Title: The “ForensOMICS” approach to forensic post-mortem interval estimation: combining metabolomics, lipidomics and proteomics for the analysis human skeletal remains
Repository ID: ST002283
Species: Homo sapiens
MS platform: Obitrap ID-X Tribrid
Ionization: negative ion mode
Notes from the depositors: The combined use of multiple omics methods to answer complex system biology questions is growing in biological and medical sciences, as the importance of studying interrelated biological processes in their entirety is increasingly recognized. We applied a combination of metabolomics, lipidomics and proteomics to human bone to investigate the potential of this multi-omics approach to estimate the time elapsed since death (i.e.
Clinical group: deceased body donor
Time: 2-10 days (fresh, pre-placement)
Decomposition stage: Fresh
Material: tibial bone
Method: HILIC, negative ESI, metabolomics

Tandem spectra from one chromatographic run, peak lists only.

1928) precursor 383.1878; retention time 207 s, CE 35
(84.9381,58)
(99.9251,123)
(100.9330,85)
(115.9200,40)
(116.9278,451)
(253.2522,13)
(321.1871,13)
(339.1978,30)
(353.1772,9)
(365.1772,5)
(371.1879,13)
(383.1877,1000)

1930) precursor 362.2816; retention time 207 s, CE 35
(61.9879,1000)
(67.8881,325)
(125.9997,322)

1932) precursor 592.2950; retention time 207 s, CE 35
(110.9751,136)
(226.0184,129)
(251.9981,312)
(283.2633,328)
(488.2494,144)
(548.3063,257)
(592.2960,1000)

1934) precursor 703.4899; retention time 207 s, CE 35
(150.1377,163)
(169.1946,155)
(245.7295,174)
(255.2335,1000)
(283.2638,357)
(322.1802,172)
(480.4218,156)
(627.4348,189)
(703.4941,550)

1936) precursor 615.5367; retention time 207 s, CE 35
(94.9292,15)
(122.9856,18)
(245.1293,18)
(246.9272,16)
(250.8806,16)
(265.2939,18)
(283.2630,1000)
(309.7034,23)
(314.9096,17)
(399.9935,18)
(559.8395,20)
(614.0101,21)

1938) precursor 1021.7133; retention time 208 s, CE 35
(126.9096,530)
(138.8518,717)
(513.9366,928)
(705.6008,984)
(775.6724,914)
(833.9139,1000)

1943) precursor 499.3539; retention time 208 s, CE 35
(70.0975,476)
(74.9404,450)
(79.0891,468)
(89.8929,488)
(95.9560,480)
(131.8452,528)
(162.2088,493)
(165.8310,509)
(165.9433,512)
(203.1321,513)
(205.2441,517)
(230.1638,490)
(378.3910,545)
(397.0199,521)
(435.3746,616)
(453.3863,1000)

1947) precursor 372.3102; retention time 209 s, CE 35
(187.2247,841)
(190.9929,852)
(313.1480,910)
(315.1173,1000)

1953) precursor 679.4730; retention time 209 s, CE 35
(133.8769,793)
(179.0901,785)
(215.2440,762)
(275.2615,889)
(426.9851,887)
(438.2354,913)
(543.1768,1000)

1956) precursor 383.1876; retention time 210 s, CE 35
(63.9160,25)
(80.0310,24)
(84.9382,36)
(86.0055,22)
(90.0791,26)
(99.9253,59)
(100.9331,56)
(115.1241,22)
(115.9200,24)
(116.9278,332)
(186.8891,27)
(197.1008,26)
(240.2027,28)
(281.0370,27)
(375.2208,28)
(383.1878,1000)

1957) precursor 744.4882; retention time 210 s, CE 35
(95.0518,559)
(96.8882,470)
(207.1232,952)
(214.8646,726)
(220.8738,886)
(263.2635,785)
(298.2598,992)
(356.3440,900)
(578.0145,1000)

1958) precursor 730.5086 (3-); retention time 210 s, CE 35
(165.0400,1000)
(166.0397,164)
(173.4055,565)
(223.0272,255)
(224.0274,91)
(239.0582,156)
(240.0582,95)
(281.2477,78)
(282.2499,88)
(284.2670,64)
(313.0760,70)
(319.4991,53)
(381.3894,54)
(462.2847,197)
(524.7159,52)
(552.3351,453)
(594.3814,298)
(620.4016,58)
(684.4313,619)
(814.1739,64)
(850.2206,52)
(1299.3073,65)

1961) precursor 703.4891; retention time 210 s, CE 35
(126.0442,756)
(192.9635,719)
(255.2327,1000)
(350.8048,765)
(357.3499,740)
(360.3864,806)
(448.4590,784)
(476.9087,813)
(487.8120,857)
(493.2850,889)
(514.7034,886)
(533.0348,898)
(685.3936,728)

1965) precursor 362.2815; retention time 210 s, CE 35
(61.9878,1000)
(93.8790,786)
(166.0398,587)
(263.7585,655)

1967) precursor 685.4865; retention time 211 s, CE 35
(94.9825,167)
(124.0038,157)
(131.0762,128)
(148.9544,158)
(155.1067,470)
(255.2313,1000)
(389.9023,159)
(413.2198,220)
(507.3181,325)
(575.2192,160)
(639.4144,302)
(647.3166,176)

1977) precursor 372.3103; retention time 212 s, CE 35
(83.8897,948)
(112.0215,901)
(115.9327,902)
(242.9269,933)
(258.9068,1000)
(269.3024,866)
(284.0823,843)

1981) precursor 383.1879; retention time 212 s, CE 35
(69.9154,194)
(116.9279,556)
(132.8686,165)
(186.2193,192)
(356.9121,189)
(364.7353,177)
(383.1871,1000)

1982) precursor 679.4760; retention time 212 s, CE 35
(177.8472,933)
(186.0624,787)
(203.1610,1000)
(604.4656,826)

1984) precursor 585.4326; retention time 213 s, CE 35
(127.8350,9)
(139.0067,9)
(182.0220,8)
(186.9100,9)
(485.3074,18)
(486.3163,9)
(499.3232,88)
(585.4327,1000)

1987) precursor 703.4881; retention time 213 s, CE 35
(123.1100,939)
(150.8456,941)
(158.9766,938)
(180.9722,871)
(268.2411,923)
(269.0547,937)
(270.3263,970)
(333.2988,911)
(517.3693,985)
(528.2726,971)
(628.0523,1000)
(654.9623,921)

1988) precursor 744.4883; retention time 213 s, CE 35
(119.8804,467)
(162.9121,736)
(208.0541,839)
(366.4197,731)
(557.9037,855)
(592.9206,800)
(604.1048,735)
(664.3241,806)
(671.4498,883)
(685.2565,1000)
(712.4093,887)

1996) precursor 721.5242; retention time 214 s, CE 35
(113.0246,333)
(157.9380,85)
(187.0982,130)
(219.0114,89)
(220.0222,76)
(255.2334,142)
(341.9923,85)
(443.3026,94)
(594.6422,100)
(647.4144,96)
(721.5291,1000)

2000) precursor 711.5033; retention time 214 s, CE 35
(118.8707,84)
(152.0505,82)
(155.1080,486)
(171.1033,103)
(188.8402,96)
(209.1181,149)
(281.2491,1000)
(395.1658,106)
(419.6981,89)
(625.7683,116)

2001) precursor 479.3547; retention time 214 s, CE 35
(78.8985,26)
(126.0222,27)
(137.0598,149)
(151.0757,41)
(181.0648,27)
(192.8900,27)
(193.0853,30)
(245.8166,23)
(279.7013,25)
(341.3045,78)
(351.1972,28)
(385.3362,31)
(397.3085,41)
(419.3509,223)
(433.2938,442)
(479.3542,1000)

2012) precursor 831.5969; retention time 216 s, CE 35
(109.0216,31)
(155.1069,45)
(177.0508,52)
(179.1069,46)
(197.1173,70)
(218.2577,44)
(255.2307,72)
(265.3214,52)
(293.2111,67)
(295.2244,60)
(348.0738,52)
(417.6617,57)
(437.7566,54)
(438.8409,59)
(831.5953,1000)

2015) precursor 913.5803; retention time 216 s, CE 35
(109.8638,51)
(162.0036,70)
(178.1969,80)
(199.0373,85)
(219.9506,95)
(257.1534,279)
(277.1781,106)
(290.0276,83)
(347.2250,100)
(371.0083,89)
(375.9209,92)
(632.1436,97)
(913.5809,1000)

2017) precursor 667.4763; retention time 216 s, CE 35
(113.8580,820)
(138.9391,1000)
(169.0439,834)
(275.2659,826)
(315.2303,812)
(490.1406,930)

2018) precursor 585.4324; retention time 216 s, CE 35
(121.0449,14)
(320.3805,14)
(406.7713,17)
(485.3051,31)
(499.3241,87)
(573.2152,16)
(573.6999,16)
(585.4328,1000)

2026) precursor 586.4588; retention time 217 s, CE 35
(112.0897,523)
(121.9586,484)
(224.1305,517)
(261.9055,544)
(302.0302,676)
(325.9977,577)
(393.8724,536)
(500.3267,796)
(540.3553,1000)
(550.4711,566)

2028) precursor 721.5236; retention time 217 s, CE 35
(113.0245,548)
(125.0970,140)
(181.1546,108)
(238.9836,107)
(255.2327,96)
(295.2275,168)
(393.0087,109)
(412.9544,112)
(418.8130,98)
(460.1833,98)
(520.9385,110)
(650.2122,107)
(721.5280,1000)

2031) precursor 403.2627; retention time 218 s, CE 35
(92.9462,114)
(159.0283,111)
(162.8954,110)
(308.2836,138)
(347.1977,143)
(354.7885,117)
(403.2628,1000)

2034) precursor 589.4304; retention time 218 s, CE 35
(95.0322,293)
(112.9849,1000)
(140.1320,330)
(201.0711,281)
(248.9592,448)
(316.9465,576)
(379.1211,404)
(494.2659,305)

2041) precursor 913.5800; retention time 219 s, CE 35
(114.8763,24)
(115.0756,29)
(119.0330,29)
(122.0279,28)
(172.9048,42)
(192.1213,37)
(192.9046,35)
(257.1532,208)
(278.8001,54)
(308.9727,49)
(351.9998,44)
(437.0124,54)
(525.1532,42)
(605.3831,75)
(686.0441,50)
(700.4496,52)
(705.8836,47)
(764.1022,47)
(825.5303,47)
(913.5800,1000)

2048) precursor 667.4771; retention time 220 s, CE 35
(102.1172,991)
(173.9968,1000)
(370.2069,939)
(480.8694,978)

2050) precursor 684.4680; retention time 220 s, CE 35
(112.9848,608)
(153.8831,250)
(506.3193,1000)
(638.4179,434)
(647.2282,258)

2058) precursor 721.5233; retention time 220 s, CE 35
(84.9945,273)
(97.8882,217)
(112.9684,231)
(113.0245,767)
(118.9060,222)
(124.0524,226)
(150.9959,199)
(183.0324,228)
(203.0561,242)
(255.2325,412)
(414.2093,228)
(466.8208,243)
(506.4151,239)
(721.5266,1000)

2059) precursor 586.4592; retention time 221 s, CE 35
(80.0935,634)
(80.0964,456)
(116.8748,474)
(142.1817,503)
(158.9757,490)
(324.9392,574)
(480.2967,562)
(540.3529,1000)

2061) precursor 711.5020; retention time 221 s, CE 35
(116.1090,188)
(281.2492,1000)
(353.1998,170)
(383.9113,167)
(418.9163,161)
(556.2758,196)
(599.2248,166)

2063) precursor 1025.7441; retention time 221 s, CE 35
(104.0137,271)
(111.1458,330)
(117.8940,334)
(143.9401,318)
(207.2074,420)
(281.2473,1000)
(317.9459,493)
(466.5439,454)
(591.7742,487)

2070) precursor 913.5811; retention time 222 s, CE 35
(93.0991,58)
(93.9902,45)
(104.8881,50)
(107.0121,55)
(119.1341,59)
(126.8997,65)
(257.1534,173)
(306.0946,100)
(372.4308,90)
(391.4639,95)
(504.8810,92)
(679.7540,102)
(680.1253,114)
(848.3064,101)
(892.8181,92)
(913.5807,1000)

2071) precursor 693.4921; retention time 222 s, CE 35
(102.1330,688)
(152.8544,776)
(220.0694,767)
(428.4530,771)
(504.7479,786)
(629.5203,1000)

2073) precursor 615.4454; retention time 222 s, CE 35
(98.8611,900)
(292.1664,970)
(297.3230,915)
(444.7863,956)
(568.8708,1000)

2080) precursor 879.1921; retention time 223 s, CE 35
(104.0111,369)
(110.0719,390)
(116.1552,503)
(127.8263,494)
(142.0289,523)
(218.1208,614)
(218.1329,798)
(223.0275,1000)
(382.0841,798)
(391.4483,651)

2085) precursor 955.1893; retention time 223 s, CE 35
(155.0318,576)
(178.8113,603)
(198.9045,578)
(225.0058,718)
(263.8913,753)
(279.0406,746)
(356.9720,764)
(409.0584,734)
(429.8693,643)
(755.5025,1000)
(908.6455,922)

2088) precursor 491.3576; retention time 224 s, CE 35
(89.0237,295)
(100.9330,273)
(118.8462,176)
(140.0079,169)
(346.1169,202)
(351.1988,1000)
(447.3120,368)

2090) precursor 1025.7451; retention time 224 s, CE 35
(106.9136,285)
(109.9981,328)
(130.8301,340)
(142.8691,408)
(155.1842,420)
(281.2473,780)
(291.8984,459)
(297.2010,448)
(329.2311,1000)
(356.7637,524)
(377.0032,447)
(613.3214,600)
(878.9847,655)

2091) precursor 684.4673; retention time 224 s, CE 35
(112.9849,364)
(122.9935,172)
(140.0195,171)
(144.9154,195)
(186.1709,181)
(240.8917,171)
(499.8116,217)
(505.3174,372)
(506.3202,1000)
(606.0509,223)
(638.4165,561)

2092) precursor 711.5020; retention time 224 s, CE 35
(281.2492,1000)
(298.8637,268)
(321.6764,259)
(388.3397,241)
(406.1821,348)
(439.5370,288)
(546.7227,231)
(647.3359,228)

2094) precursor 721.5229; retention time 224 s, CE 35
(113.0247,439)
(115.9713,126)
(188.9203,114)
(246.9285,116)
(255.2323,204)
(446.8774,138)
(524.1229,115)
(619.9058,139)
(675.8417,133)
(721.5281,1000)

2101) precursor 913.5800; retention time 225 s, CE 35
(110.9576,90)
(157.1032,108)
(172.9847,131)
(214.2220,142)
(270.2275,149)
(491.5049,153)
(508.4862,167)
(605.3815,173)
(645.8361,153)
(696.8864,159)
(913.5792,1000)

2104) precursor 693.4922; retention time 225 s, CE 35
(246.9951,806)
(265.1985,837)
(281.2471,1000)
(283.2762,681)
(310.8145,722)
(364.4411,842)
(367.1631,689)
(519.9211,748)
(537.9957,787)
(575.7990,910)
(647.3370,950)

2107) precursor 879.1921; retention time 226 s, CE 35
(98.9793,405)
(179.9458,776)
(223.0265,702)
(297.2426,745)
(311.9491,898)
(345.6582,688)
(359.8073,687)
(367.9410,1000)
(394.8590,877)
(658.5322,924)

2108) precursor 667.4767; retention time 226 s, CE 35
(95.8894,749)
(107.9205,761)
(170.9536,728)
(257.1714,708)
(497.8546,761)
(539.2065,783)
(641.8768,1000)

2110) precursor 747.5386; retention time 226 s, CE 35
(113.0237,160)
(125.0965,328)
(196.0937,134)
(213.2013,142)
(281.2464,219)
(337.4126,144)
(376.7966,164)
(477.9383,154)
(478.9622,157)
(525.8841,153)
(548.5461,156)
(568.5719,164)
(682.3261,163)
(747.5403,1000)

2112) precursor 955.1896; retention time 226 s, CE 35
(99.0978,431)
(109.9831,509)
(120.9132,586)
(121.1355,596)
(131.9518,651)
(137.1258,575)
(160.0260,666)
(234.8754,830)
(260.0320,822)
(337.4172,848)
(341.1148,933)
(537.6688,905)
(812.3228,914)
(897.7962,844)
(922.2666,980)
(946.4031,1000)

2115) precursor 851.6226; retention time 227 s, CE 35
(103.9228,95)
(121.0870,134)
(147.9091,105)
(156.9441,123)
(203.8050,145)
(255.2314,304)
(297.2421,150)
(341.1644,144)
(495.7445,151)
(565.0594,158)
(646.3031,182)
(833.6100,407)
(851.6208,1000)

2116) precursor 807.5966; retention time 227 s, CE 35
(100.9330,195)
(110.0568,45)
(110.0836,42)
(111.0811,55)
(115.9200,59)
(124.0613,48)
(158.9746,179)
(205.7940,64)
(229.9820,63)
(255.2317,117)
(281.2476,105)
(295.2264,93)
(367.4410,73)
(446.7574,74)
(628.2212,83)
(629.5233,73)
(761.4240,130)
(761.6208,84)
(807.5958,1000)

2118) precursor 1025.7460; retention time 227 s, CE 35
(100.0642,113)
(104.9094,108)
(127.9312,130)
(156.8842,177)
(167.8282,163)
(170.9372,155)
(195.7698,159)
(271.7130,206)
(277.8063,197)
(281.2469,1000)
(329.2321,760)
(606.6355,233)
(639.8769,206)
(712.7693,201)
(805.8503,197)
(838.1740,204)
(864.9473,210)
(880.6570,199)

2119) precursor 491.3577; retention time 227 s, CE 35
(74.0261,180)
(89.0240,271)
(158.9746,224)
(244.8120,156)
(255.7530,169)
(300.0556,181)
(323.1656,237)
(345.2146,186)
(348.4231,182)
(351.1982,1000)
(379.2294,238)
(443.8010,188)
(452.5045,165)
(473.4598,196)

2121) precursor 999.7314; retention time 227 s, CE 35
(103.9048,53)
(142.0998,71)
(171.1017,111)
(180.8952,93)
(210.8280,88)
(228.0578,90)
(232.7728,88)
(255.2316,1000)
(311.2219,255)
(325.3229,90)
(329.2315,537)
(336.9866,112)
(537.0403,132)
(623.4470,144)
